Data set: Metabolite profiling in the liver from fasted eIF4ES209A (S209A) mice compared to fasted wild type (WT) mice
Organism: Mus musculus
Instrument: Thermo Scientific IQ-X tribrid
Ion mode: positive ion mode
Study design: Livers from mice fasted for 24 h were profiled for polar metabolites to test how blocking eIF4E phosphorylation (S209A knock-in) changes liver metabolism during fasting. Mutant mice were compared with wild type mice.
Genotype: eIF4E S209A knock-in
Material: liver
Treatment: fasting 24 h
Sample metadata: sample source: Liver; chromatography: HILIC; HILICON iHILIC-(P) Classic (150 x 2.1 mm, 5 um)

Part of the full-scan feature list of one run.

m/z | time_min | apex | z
266.106 | 8.02 | 4.8e5 | 1
162.076 | 8.05 | 1.2e7 | 1
118.061 | 8.05 | 4.1e6 | 1
216.063 | 8.05 | 3.3e6 | 1
144.066 | 8.05 | 1.5e6 | 1
245.113 | 8.05 | 9.8e5 | 1
116.071 | 8.05 | 6.4e5 | 1
198.053 | 8.05 | 5.1e5 | 1
310.114 | 8.05 | 4.7e5 | 1
768.123 | 8.07 | 2.9e6 | 1
184.073 | 8.10 | 4.2e7 | 1
143.118 | 8.10 | 1.2e6 | 1
367.140 | 8.10 | 8.0e5 | 1
126.091 | 8.10 | 4.4e5 | 1
202.071 | 8.18 | 2.5e6 | 1
206.055 | 8.18 | 4.1e5 | -
247.093 | 8.18 | 3.9e5 | 1
234.077 | 8.20 | 6.3e5 | -
184.061 | 8.20 | 6.0e5 | 1
242.064 | 8.20 | 4.9e5 | -
176.103 | 8.23 | 7.3e6 | 1
159.076 | 8.23 | 3.1e6 | 1
425.045 | 8.23 | 6.9e5 | 1
198.037 | 8.23 | 4.7e5 | -
173.021 | 8.28 | 3.8e6 | 1
98.984 | 8.28 | 1.2e6 | -
345.035 | 8.28 | 4.2e5 | -
205.082 | 8.31 | 5.8e6 | 1
231.098 | 8.31 | 1.4e6 | 1
218.150 | 8.31 | 4.1e5 | 1
333.141 | 8.33 | 3.9e6 | 1
176.067 | 8.33 | 8.6e5 | 1
335.064 | 8.33 | 7.7e5 | 1
196.073 | 8.33 | 5.5e5 | 1
497.057 | 8.33 | 4.0e5 | 1
470.144 | 8.36 | 8.9e5 | 1
325.044 | 8.38 | 3.6e6 | 1
97.028 | 8.38 | 7.2e5 | 1
249.064 | 8.38 | 4.5e5 | 1
164.074 | 8.41 | 9.4e5 | 1
489.115 | 8.43 | 4.3e6 | 1
175.083 | 8.43 | 1.7e6 | 1
102.055 | 8.43 | 5.7e5 | -
354.140 | 8.49 | 5.6e5 | 1
204.087 | 8.51 | 3.4e6 | 1
608.089 | 8.51 | 1.8e6 | 1
186.076 | 8.51 | 1.7e6 | 1
138.055 | 8.51 | 9.2e5 | 1
353.113 | 8.56 | 1.1e6 | 1
212.044 | 8.56 | 8.3e5 | 1
399.145 | 8.59 | 8.1e5 | 1
300.085 | 8.62 | 1.5e6 | 1
202.108 | 8.62 | 4.3e5 | 1
142.026 | 8.70 | 3.1e6 | 1
349.055 | 8.70 | 1.7e6 | 1
218.066 | 8.70 | 1.1e6 | 1
137.046 | 8.70 | 1.1e6 | 1
200.055 | 8.70 | 5.8e5 | 1
428.037 | 8.72 | 6.0e6 | 1
664.172 | 8.75 | 6.6e5 | 1
335.074 | 8.75 | 4.1e5 | 1
118.086 | 9.01 | 6.3e5 | -
324.059 | 9.09 | 1.5e6 | 1
171.113 | 9.09 | 1.4e6 | 1
233.150 | 9.09 | 1.3e6 | 1
447.068 | 9.09 | 1.1e6 | 1
122.081 | 9.09 | 1.1e6 | 1
100.112 | 9.09 | 9.5e5 | 1
276.156 | 9.09 | 5.7e5 | -
631.149 | 9.09 | 5.5e5 | 1
310.113 | 9.12 | 4.9e5 | 1
219.005 | 9.12 | 3.9e5 | -
105.110 | 9.22 | 1.7e7 | 1
405.010 | 9.22 | 4.2e6 | 1
584.089 | 9.24 | 1.5e6 | 1
422.036 | 9.24 | 6.4e5 | -
104.107 | 9.27 | 3.4e8 | 1
105.104 | 9.27 | 1.2e6 | 1
105.113 | 9.27 | 8.0e5 | -
809.010 | 9.27 | 4.0e5 | -
291.130 | 9.35 | 4.2e5 | -
104.107 | 9.37 | 1.6e8 | -
364.066 | 9.37 | 8.4e6 | 1
727.123 | 9.37 | 7.6e5 | 1
152.057 | 9.37 | 5.3e5 | -
295.150 | 9.37 | 4.5e5 | 1
265.112 | 9.50 | 1.6e6 | 1
327.597 | 9.55 | 4.8e5 | 2
136.062 | 9.61 | 2.0e6 | 1
508.003 | 9.61 | 1.0e6 | 1
311.102 | 9.61 | 5.1e5 | 1
529.973 | 9.61 | 4.6e5 | 1
242.642 | 9.69 | 2.5e6 | 2
744.083 | 9.74 | 2.5e6 | 1
123.055 | 9.82 | 3.0e6 | 1
654.062 | 9.82 | 6.9e5 | 1
194.085 | 9.90 | 5.0e5 | 1
212.095 | 9.92 | 1.4e7 | 1
104.071 | 9.95 | 1.7e6 | 1
613.160 | 9.97 | 9.7e6 | 1
171.113 | 9.97 | 1.5e6 | 1
307.084 | 9.97 | 8.2e5 | 2
226.180 | 9.97 | 5.1e5 | 1
175.144 | 10.08 | 4.8e5 | 1
206.152 | 10.13 | 9.2e5 | 2
203.150 | 10.34 | 5.4e6 | 1
444.032 | 10.34 | 4.8e5 | 1
160.076 | 10.39 | 1.1e6 | 1
177.102 | 10.39 | 4.0e5 | 1
250.051 | 10.58 | 4.1e5 | 1
137.071 | 10.71 | 3.5e6 | 1
234.077 | 10.71 | 8.0e5 | 1
151.626 | 10.73 | 8.5e5 | 2
118.086 | 10.73 | 6.2e5 | -
189.160 | 10.87 | 5.0e6 | 1
298.188 | 10.87 | 1.1e6 | -
357.250 | 11.03 | 1.1e6 | 1
179.129 | 11.03 | 4.8e5 | 2
133.097 | 11.10 | 4.2e6 | 1
116.071 | 11.10 | 2.7e6 | 1
115.087 | 11.10 | 1.1e6 | 1
191.139 | 11.10 | 9.0e5 | 1
255.098 | 11.21 | 1.6e6 | 1
714.645 | 11.32 | 5.6e5 | -
714.728 | 11.32 | 5.2e5 | -
714.811 | 11.32 | 4.8e5 | -
779.612 | 11.34 | 4.1e5 | -
161.129 | 11.40 | 1.8e6 | 1
246.181 | 11.74 | 1.6e7 | 1
120.102 | 11.87 | 1.3e6 | -
84.081 | 11.92 | 9.0e5 | -
84.081 | 11.98 | 2.0e6 | 1
358.201 | 12.00 | 6.5e5 | 1
102.091 | 12.00 | 5.7e5 | 1
147.113 | 12.03 | 1.1e7 | 1
130.086 | 12.03 | 4.1e6 | 1
84.081 | 12.05 | 2.1e6 | 1
144.982 | 12.27 | 1.0e6 | 1
257.933 | 12.74 | 3.2e6 | -
262.888 | 12.74 | 4.7e5 | -
234.077 | 12.95 | 5.9e5 | 1
268.104 | 13.26 | 3.9e5 | -
90.091 | 13.29 | 4.8e5 | 1
128.954 | 13.47 | 6.8e5 | -
84.911 | 13.50 | 2.1e6 | -
86.909 | 13.50 | 8.9e5 | -
84.911 | 13.55 | 1.6e6 | -
94.930 | 13.66 | 3.2e6 | -
78.956 | 13.68 | 9.8e5 | -
160.902 | 13.71 | 6.7e6 | 1
176.876 | 13.71 | 4.3e6 | 1
94.930 | 13.71 | 3.5e6 | -
216.868 | 13.71 | 1.3e6 | 1
298.814 | 13.71 | 8.7e5 | 1
96.928 | 13.71 | 6.0e5 | -
338.807 | 13.71 | 4.3e5 | -
144.928 | 13.74 | 4.2e6 | 1
200.894 | 13.74 | 1.5e6 | 1
282.840 | 13.74 | 1.2e6 | 1
128.954 | 13.74 | 1.0e6 | 1
266.866 | 13.74 | 8.1e5 | 1
184.920 | 13.74 | 6.7e5 | 1
322.833 | 13.74 | 5.1e5 | 1
78.956 | 13.77 | 1.0e6 | -
160.902 | 13.96 | 6.1e5 | -
247.167 | 14.01 | 6.2e5 | 1
144.982 | 14.01 | 5.5e5 | -
250.051 | 14.22 | 6.5e5 | 1
158.165 | 14.36 | 4.2e5 | 1
98.071 | 14.62 | 4.2e5 | -
136.062 | 14.67 | 6.8e5 | -
95.060 | 14.93 | 4.1e5 | -
104.071 | 15.06 | 9.2e5 | -
98.071 | 15.64 | 6.9e5 | -
124.087 | 15.64 | 5.4e5 | -
268.104 | 15.64 | 4.3e5 | -
212.095 | 15.72 | 7.3e6 | 1
171.113 | 15.72 | 1.0e6 | 1
122.081 | 15.72 | 9.7e5 | -
136.062 | 15.74 | 6.9e5 | -
234.077 | 16.01 | 7.7e5 | -
124.087 | 16.06 | 5.6e5 | -
124.087 | 16.32 | 8.1e5 | -
98.071 | 16.64 | 2.4e6 | 1
124.087 | 16.64 | 1.3e6 | 1
98.071 | 16.98 | 9.6e5 | -
124.087 | 17.14 | 6.5e5 | -
98.072 | 17.29 | 8.8e5 | -
98.071 | 17.48 | 1.5e6 | -
124.087 | 17.48 | 7.8e5 | -
124.087 | 17.67 | 6.0e5 | -
90.091 | 17.85 | 7.8e5 | 1
98.071 | 17.93 | 1.2e6 | -
124.087 | 17.93 | 6.9e5 | -
